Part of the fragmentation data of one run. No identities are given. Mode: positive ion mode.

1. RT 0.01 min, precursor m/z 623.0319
#1 540.0062 → 999
#2 623.0316 → 989
#3 477.9881 → 412
#4 558.0159 → 328
#5 475.9927 → 224
#6 393.9689 → 218
#7 455.9868 → 184
#8 415.9710 → 165
#9 413.9760 → 152
#10 541.0107 → 132
#11 331.9540 → 106
#12 351.9591 → 85
#13 457.9825 → 58
#14 289.9417 → 56
#15 478.9855 → 54
#16 559.0175 → 51
#17 373.9638 → 47
#18 353.9550 → 44
#19 269.9361 → 42
#20 395.9635 → 40
#21 125.9900 → 37

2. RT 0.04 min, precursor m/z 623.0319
#1 623.0323 → 999
#2 540.0067 → 970
#3 477.9891 → 371
#4 558.0167 → 314
#5 475.9929 → 211
#6 393.9703 → 191
#7 455.9881 → 172
#8 413.9771 → 146
#9 415.9714 → 126
#10 331.9533 → 119
#11 541.0092 → 115
#12 351.9611 → 63
#13 289.9421 → 62
#14 457.9834 → 57
#15 478.9895 → 46
#16 353.9535 → 45
#17 291.9375 → 41
#18 373.9639 → 40
#19 290.9259 → 40
#20 287.9471 → 37
#21 333.9501 → 37
#22 269.9357 → 36
#23 395.9637 → 35

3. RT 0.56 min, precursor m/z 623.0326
#1 623.0322 → 999
#2 540.0058 → 947
#3 477.9886 → 350
#4 558.0174 → 309
#5 393.9699 → 210
#6 475.9947 → 204
#7 455.9857 → 174
#8 415.9723 → 134
#9 541.0068 → 123
#10 413.9761 → 121
#11 351.9592 → 93
#12 331.9539 → 86
#13 289.9432 → 63
#14 457.9846 → 53
#15 353.9547 → 53
#16 290.9266 → 49
#17 291.9347 → 48
#18 478.9880 → 43
#19 269.9346 → 43
#20 559.0222 → 41
#21 333.9476 → 40
#22 395.9632 → 38
#23 287.9479 → 38
#24 373.9631 → 37
#25 391.9739 → 33

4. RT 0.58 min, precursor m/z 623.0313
#1 540.0063 → 999
#2 623.0322 → 944
#3 477.9894 → 378
#4 558.0161 → 345
#5 475.9919 → 252
#6 455.9887 → 219
#7 393.9706 → 218
#8 415.9713 → 147
#9 413.9768 → 140
#10 541.0093 → 121
#11 331.9526 → 94
#12 351.9602 → 87
#13 289.9420 → 76
#14 457.9836 → 69
#15 478.9844 → 64
#16 269.9369 → 57
#17 395.9676 → 51
#18 373.9626 → 50
#19 353.9578 → 47
#20 333.9490 → 46
#21 329.9588 → 44
#22 290.9268 → 43
#23 287.9472 → 40
#24 125.9903 → 39
#25 352.9440 → 38
#26 559.0207 → 38
#27 291.9400 → 37
#28 476.9967 → 37

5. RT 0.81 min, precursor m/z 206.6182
#1 110.0702 → 999
#2 176.1146 → 155
#3 130.0488 → 91
#4 129.1008 → 73
#5 175.0952 → 72
#6 155.0914 → 69
#7 156.0684 → 66
#8 111.0714 → 59
#9 166.0595 → 58
#10 181.1270 → 50
#11 112.0772 → 47
#12 139.0871 → 42
#13 204.1181 → 39
#14 138.0611 → 38
#15 158.0906 → 34
#16 123.0518 → 33
#17 124.0818 → 33
#18 122.0704 → 30

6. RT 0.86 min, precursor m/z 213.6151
#1 110.0695 → 999
#2 156.0747 → 328
#3 211.1180 → 232
#4 162.1009 → 110
#5 207.1237 → 92
#6 152.0711 → 87
#7 185.1035 → 72
#8 112.1097 → 60
#9 112.0840 → 57
#10 111.0714 → 54
#11 169.0958 → 53
#12 174.1035 → 37
#13 166.0614 → 36
#14 157.0743 → 33
#15 95.0585 → 31

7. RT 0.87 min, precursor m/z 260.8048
#1 191.0758 → 999
#2 110.0692 → 160
#3 235.1173 → 131
#4 156.0757 → 108
#5 192.0797 → 92
#6 207.1233 → 71
#7 129.1013 → 39
#8 162.1010 → 37
#9 253.1275 → 31
#10 112.0854 → 30

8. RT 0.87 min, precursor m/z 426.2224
#1 191.0754 → 999
#2 156.0751 → 216
#3 177.0585 → 142
#4 253.1285 → 138
#5 211.1174 → 107
#6 235.1160 → 102
#7 359.1622 → 95
#8 207.1232 → 88
#9 223.0525 → 81
#10 110.0688 → 78
#11 228.1421 → 71
#12 192.0835 → 56
#13 365.2082 → 49
#14 220.9335 → 48
#15 200.0398 → 38
#16 348.1774 → 31

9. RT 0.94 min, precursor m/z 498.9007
#1 158.9626 → 999
#2 226.9503 → 983
#3 191.0752 → 226
#4 177.0608 → 43
#5 227.9557 → 42
#6 200.0409 → 32

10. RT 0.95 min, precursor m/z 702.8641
#1 226.9505 → 999
#2 158.9628 → 226
#3 362.9255 → 123
#4 430.9124 → 79
#5 191.0750 → 60
#6 227.9539 → 44
#7 294.9377 → 33

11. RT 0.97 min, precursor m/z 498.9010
#1 158.9624 → 999
#2 226.9502 → 858
#3 430.2029 → 262
#4 191.0755 → 134
#5 363.1625 → 79
#6 177.0610 → 74
#7 432.2514 → 56
#8 431.2092 → 49
#9 359.1690 → 45
#10 364.2672 → 39
#11 361.1796 → 39
#12 200.0414 → 32

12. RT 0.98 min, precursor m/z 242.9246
#1 185.0906 → 999
#2 155.0805 → 307
#3 225.1231 → 291
#4 209.0911 → 248
#5 157.0952 → 216
#6 139.0852 → 215
#7 167.0816 → 152
#8 110.0709 → 145
#9 141.0649 → 131
#10 177.0579 → 89
#11 140.0678 → 74
#12 112.0833 → 71
#13 129.1017 → 70
#14 98.0592 → 67
#15 137.0700 → 67
#16 197.1234 → 66
#17 186.0929 → 62
#18 227.1090 → 59
#19 214.1304 → 58
#20 168.0825 → 56
#21 179.1179 → 52
#22 115.0467 → 49
#23 158.0952 → 48
#24 153.1016 → 46
#25 113.0716 → 36
#26 124.0773 → 36
#27 181.0962 → 32
#28 152.1398 → 30

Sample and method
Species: Staphylococcus aureus
MS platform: maXis
This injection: strain: JE2; material: culture supernatant XAD16 extract; method: C18 reversed phase, ESI positive, maXis Q-TOF; setting: anaerobic culture; treatment: monoculture; medium: BHI liquid medium
Title: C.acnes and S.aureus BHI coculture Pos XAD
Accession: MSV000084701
